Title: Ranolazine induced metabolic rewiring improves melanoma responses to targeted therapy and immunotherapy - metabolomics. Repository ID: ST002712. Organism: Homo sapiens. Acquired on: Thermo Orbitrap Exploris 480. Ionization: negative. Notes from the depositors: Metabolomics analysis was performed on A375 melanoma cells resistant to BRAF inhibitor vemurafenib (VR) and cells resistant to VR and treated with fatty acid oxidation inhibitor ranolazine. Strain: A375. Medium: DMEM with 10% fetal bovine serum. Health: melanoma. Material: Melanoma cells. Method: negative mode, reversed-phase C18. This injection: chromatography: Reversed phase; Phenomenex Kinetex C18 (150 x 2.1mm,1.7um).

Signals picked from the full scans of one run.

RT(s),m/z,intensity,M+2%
138,761.534,1.6e5,-
138,768.546,1.4e5,-
138,215.092,1.3e5,-
138,762.522,1.2e5,-
138,763.511,1.1e5,-
138,472.257,1.1e5,-
138,187.061,9.9e4,-
138,325.257,9.9e4,-
138,737.533,9.7e4,-
138,87.393,9.4e4,-
138,888.569,9.1e4,-
138,113.024,8.7e4,-
138,84.502,8.4e4,-
138,119.035,8.4e4,-
138,413.291,8.2e4,-
138,417.172,8.1e4,-
138,365.203,8.1e4,-
138,125.900,8.0e4,-
138,266.151,7.2e4,-
138,472.267,6.8e4,-
138,97.579,6.0e4,-
139,728.524,1.5e5,-
139,739.511,1.3e5,-
139,377.273,7.0e4,-
139,747.500,7.0e4,-
139,289.166,6.7e4,-
139,461.349,5.6e4,-
139,74.025,7.8e4,-
139,133.992,7.1e4,-
139,582.378,7.1e4,-
139,149.995,6.0e4,-
140,749.533,5.1e5,-
140,444.246,4.0e5,-
140,895.534,2.6e5,-
140,933.550,2.1e5,-
140,794.506,1.4e5,-
140,863.564,1.4e5,-
140,379.147,1.2e5,-
140,643.534,1.2e5,-
140,618.485,1.1e5,-
140,424.309,1.1e5,-
140,742.538,1.0e5,-
140,590.268,9.4e4,-
140,197.155,9.2e4,-
140,419.329,7.3e4,-
140,112.955,6.8e4,-
140,371.280,6.3e4,-
140,330.292,5.9e4,-
140,770.506,5.4e4,-
140,389.295,2.4e5,-
140,845.536,2.1e5,-
140,758.579,1.6e5,-
140,552.273,1.5e5,-
140,615.360,1.5e5,-
140,762.507,1.3e5,-
140,375.277,1.2e5,-
140,355.285,9.9e4,-
140,802.561,9.8e4,-
140,448.328,7.0e4,-
140,736.493,6.9e4,-
140,669.298,6.9e4,-
140,734.534,6.5e4,-
140,413.231,5.9e4,-
140,419.320,7.1e4,-
140,118.927,6.9e5,-
140,355.249,1.4e5,-
140,342.173,1.4e5,-
140,301.239,1.2e5,-
140,248.080,1.1e5,-
140,98.025,7.8e4,-
140,698.513,5.7e4,-
141,449.312,9.6e4,-
141,611.329,9.5e4,-
141,379.244,8.7e4,-
141,417.172,6.8e4,-
141,547.422,6.7e4,-
141,603.449,5.1e4,-
141,515.450,5.7e5,-
141,319.213,2.9e5,-
141,309.184,2.2e5,-
141,491.359,2.0e5,-
141,750.536,1.7e5,-
141,774.545,1.6e5,-
141,375.277,1.3e5,-
141,580.362,9.7e4,-
141,526.203,8.6e4,-
141,425.277,6.0e4,-
141,409.273,3.8e5,29
141,377.300,3.3e5,-
141,419.302,3.1e5,-
141,871.550,2.0e5,-
141,436.292,1.4e5,-
141,387.294,8.5e4,-
141,285.207,8.2e4,-
141,129.092,8.1e4,-
141,395.239,7.8e4,-
141,168.989,7.6e4,-
141,315.145,6.8e4,-
141,809.514,6.6e4,-
141,99.009,7.9e4,-
141,785.517,7.5e4,-
141,158.127,5.9e4,-
141,273.134,5.7e4,-
141,213.077,5.6e4,-
142,614.358,3.3e5,-
142,375.257,6.2e4,-
142,227.400,4.1e5,-
142,845.517,3.6e5,-
142,329.288,2.9e5,-
142,423.074,1.8e5,-
142,283.228,1.6e5,-
142,699.497,1.6e5,-
142,285.244,1.5e5,-
142,585.529,1.4e5,-
142,401.141,1.3e5,-
142,411.234,1.2e5,-
142,526.294,1.1e5,-
142,864.572,7.3e4,-
142,505.375,7.0e4,-
142,257.139,5.7e4,-
142,444.191,5.3e4,-
142,72.993,1.7e5,-
142,103.040,9.5e4,-
142,435.279,8.1e4,-
142,538.377,6.1e4,-
142,101.061,5.7e4,-
143,98.171,6.0e5,-
143,403.270,1.7e5,-
143,688.581,6.1e4,-
143,98.282,6.4e5,-
143,767.487,1.5e5,-
143,137.941,1.0e5,-
143,413.291,8.3e4,-
143,140.986,7.7e4,-
143,594.882,6.2e4,-
143,112.955,5.3e4,-
143,95.280,4.8e5,-
143,777.556,4.1e5,-
143,95.392,2.0e5,-
143,86.173,1.4e5,-
143,427.306,8.8e4,-
143,430.216,6.9e4,-
143,74.025,5.6e4,-
144,795.518,4.1e5,-
144,98.394,2.3e5,-
144,196.029,1.8e5,-
144,220.886,1.1e5,-
144,884.494,1.0e5,-
144,291.200,7.6e4,-
144,168.989,6.6e4,-
144,277.184,6.5e4,-
144,789.527,6.2e4,-
144,744.526,5.8e4,-
144,201.957,5.7e4,-
144,327.254,1.8e5,-
144,645.450,1.2e5,-
144,311.259,9.7e4,-
144,965.537,9.5e4,-
144,372.161,7.3e4,-
144,149.995,7.3e4,-
144,86.284,6.5e4,-
144,762.541,8.6e4,-
144,762.456,7.1e4,-
144,257.103,6.5e4,-
144,96.960,5.1e4,-
144,180.034,4.2e5,-
144,665.440,3.7e5,-
144,366.218,2.5e5,-
144,166.994,1.6e5,-
144,528.273,7.7e4,-
144,367.286,6.6e4,-
144,824.544,6.3e4,-
144,119.035,5.9e4,-
145,408.260,1.4e5,-
145,345.168,6.5e4,-
145,586.531,5.7e4,-
145,125.900,5.6e4,-
145,126.905,5.5e4,-
145,241.072,5.5e4,-
145,372.294,5.1e4,-
145,912.560,1.3e5,-
145,599.508,1.3e5,-
145,97.328,1.3e5,-
145,279.127,8.9e4,-
145,341.270,6.2e4,-
145,821.534,5.3e5,14
145,297.280,8.4e4,-
145,417.172,6.3e4,-
145,481.302,6.2e4,-
145,392.317,1.4e5,-
145,379.244,7.2e4,-
145,211.170,7.1e4,-
145,450.271,6.5e4,-
145,518.210,5.1e4,-
146,409.254,2.6e5,-
146,315.254,2.3e5,-
146,434.276,2.2e5,-
146,299.223,1.6e5,-
146,368.193,1.3e5,-
146,342.173,1.3e5,-
146,157.051,1.2e5,-
146,256.997,6.5e4,-
146,429.213,4.8e5,-
146,389.292,4.8e5,-
146,691.456,4.4e5,-
146,417.286,4.3e5,-
146,895.534,3.5e5,-
146,97.328,1.5e5,-
146,507.191,1.4e5,-
146,285.207,1.1e5,-
146,101.062,1.1e5,-
146,745.502,1.0e5,-
146,357.247,9.2e4,-
146,375.277,8.9e4,-
146,847.550,8.4e4,-
146,273.098,6.3e4,-
146,406.308,5.7e4,-
146,89.723,5.6e4,-
146,160.911,5.6e4,-
146,169.087,5.5e4,-
146,92.614,2.8e5,-
146,229.108,6.3e4,-
146,672.497,6.0e4,-
146,343.177,5.6e4,-
147,359.244,1.0e5,-
147,249.186,8.3e4,-
147,673.563,1.3e5,-
147,299.259,5.4e5,-
147,505.375,3.6e5,-
147,388.155,2.1e5,-
147,281.173,1.2e5,-
147,718.475,1.5e5,-
147,345.228,1.4e5,-
147,557.333,1.0e5,-
147,536.406,8.1e4,-
147,425.327,6.7e4,-
147,201.113,6.3e4,-
147,281.249,6.1e4,-
147,140.986,6.0e4,-
147,112.955,5.9e4,-
147,390.329,5.8e4,-
147,160.937,5.8e4,-
147,398.258,5.7e4,-
148,317.197,4.8e5,-
148,331.213,3.3e5,-
148,466.266,6.1e4,-
148,301.166,5.9e4,-
148,185.082,5.8e4,-
148,303.181,6.2e5,-
148,115.076,1.3e5,-
148,463.291,9.5e4,-
148,403.270,9.1e4,-
148,119.947,6.5e4,-
148,375.309,6.3e4,-
148,761.954,6.0e4,-
148,255.088,5.3e4,-
148,145.051,1.6e5,-
148,439.247,7.4e4,-
148,99.009,5.8e4,-
148,213.150,5.8e4,-
148,419.320,5.2e4,-
148,442.266,5.2e4,-
148,87.009,4.6e5,-
148,717.471,4.2e5,-
148,743.487,4.1e5,-
148,227.401,3.8e5,-
148,771.518,2.4e5,-
148,134.865,1.0e5,-
148,92.725,1.0e5,-
148,389.283,8.0e4,-
148,763.511,7.2e4,-
148,137.892,7.1e4,-
148,365.246,6.4e4,-
148,759.502,5.6e4,-
148,93.001,5.1e4,-
149,289.166,6.9e5,-
149,129.092,1.4e5,-
149,291.200,6.1e4,-
149,554.289,6.1e4,-
149,700.501,5.7e4,-
149,802.561,5.3e4,-
149,95.504,2.8e5,-
149,95.616,1.2e5,-
149,501.366,1.0e5,-
149,789.526,6.6e4,-
149,790.551,1.2e5,-
149,563.249,7.7e4,-
149,744.526,5.5e4,-
150,275.150,5.0e5,-
150,227.399,3.2e5,-
150,85.029,5.5e4,-
150,269.212,3.4e5,-
150,369.301,2.5e5,-
150,341.270,2.1e5,-
150,555.481,8.0e4,-
150,140.986,7.6e4,-
150,257.103,5.7e4,-
150,185.118,5.7e4,-
150,383.280,5.6e4,-
150,225.186,2.7e5,-
150,219.175,1.5e5,-
150,96.838,1.3e5,-
150,171.067,1.1e5,-
150,117.933,6.1e4,-
150,241.072,5.4e4,-
150,96.949,5.3e4,-
150,518.210,5.1e4,-
151,898.553,5.2e5,-
151,261.134,5.2e5,-
151,429.286,1.1e5,-
151,131.990,5.4e4,-
151,271.228,3.1e5,-
151,612.384,6.2e4,-
151,538.377,5.4e4,-
151,481.302,5.8e4,-
152,97.328,1.4e5,-
152,281.249,7.0e4,-
152,186.114,7.0e4,-
152,597.368,5.6e4,-
152,287.114,5.5e4,-
152,565.348,1.4e5,-
152,389.335,7.8e4,-
152,797.534,7.5e4,-
152,247.119,3.2e5,-
152,631.513,3.0e5,-
152,819.519,1.6e5,-
152,405.286,9.7e4,-
152,763.511,6.1e4,-
152,487.419,5.6e4,-
152,607.422,5.1e4,-
153,389.273,1.0e5,-
153,426.188,1.0e5,-
153,679.456,9.9e4,-
153,590.267,7.6e4,-
153,681.481,5.1e4,-
153,128.010,4.9e5,-
153,564.344,4.2e5,-
153,413.247,3.6e5,-
153,239.060,1.9e5,-
153,415.244,9.4e4,-
153,98.025,8.0e4,-
153,165.041,7.5e4,-
153,387.275,7.3e4,-
153,677.449,5.6e4,-
153,437.291,5.5e5,-
153,613.560,1.9e5,-
153,423.275,1.4e5,-
153,223.028,6.9e4,-
153,539.326,6.1e4,-
153,315.145,5.1e4,-
153,762.507,1.0e5,-
153,231.087,8.2e4,-
153,243.124,5.4e4,-
153,413.327,5.2e4,-
154,587.339,5.2e5,46
154,429.213,5.2e5,-
154,441.263,4.7e5,35
154,397.254,3.9e5,-
154,774.546,2.5e5,-
154,720.498,2.1e5,-
154,688.492,1.8e5,-
154,399.252,1.5e5,-
154,84.009,1.1e5,-
154,585.511,1.1e5,-
154,793.503,1.1e5,-
154,187.061,1.1e5,-
154,679.547,1.1e5,-
154,168.034,9.7e4,-
154,243.160,9.3e4,-
154,507.191,8.6e4,-
154,311.259,8.3e4,-
154,381.260,8.2e4,-
154,352.207,8.0e4,-
154,742.539,7.7e4,-
154,201.077,7.3e4,-
154,736.493,6.8e4,-
154,488.065,6.6e4,-
154,698.513,6.5e4,-
154,461.349,6.4e4,-
154,116.035,6.4e4,-
154,654.461,6.2e4,-
154,461.203,6.1e4,-
154,397.332,6.1e4,-
154,571.349,6.0e4,-
154,271.119,5.6e4,-
154,287.114,5.4e4,-
154,722.513,6.3e5,10
154,543.481,4.5e5,-
154,173.046,2.8e5,-
154,790.537,2.7e5,-
154,515.432,2.5e5,-
154,772.530,2.1e5,-
154,705.471,2.0e5,-
154,71.014,2.0e5,-
154,792.555,1.8e5,-
154,383.317,1.8e5,-
154,215.092,1.7e5,-
154,627.539,1.5e5,-
154,196.028,1.0e5,-
154,90.315,9.9e4,-
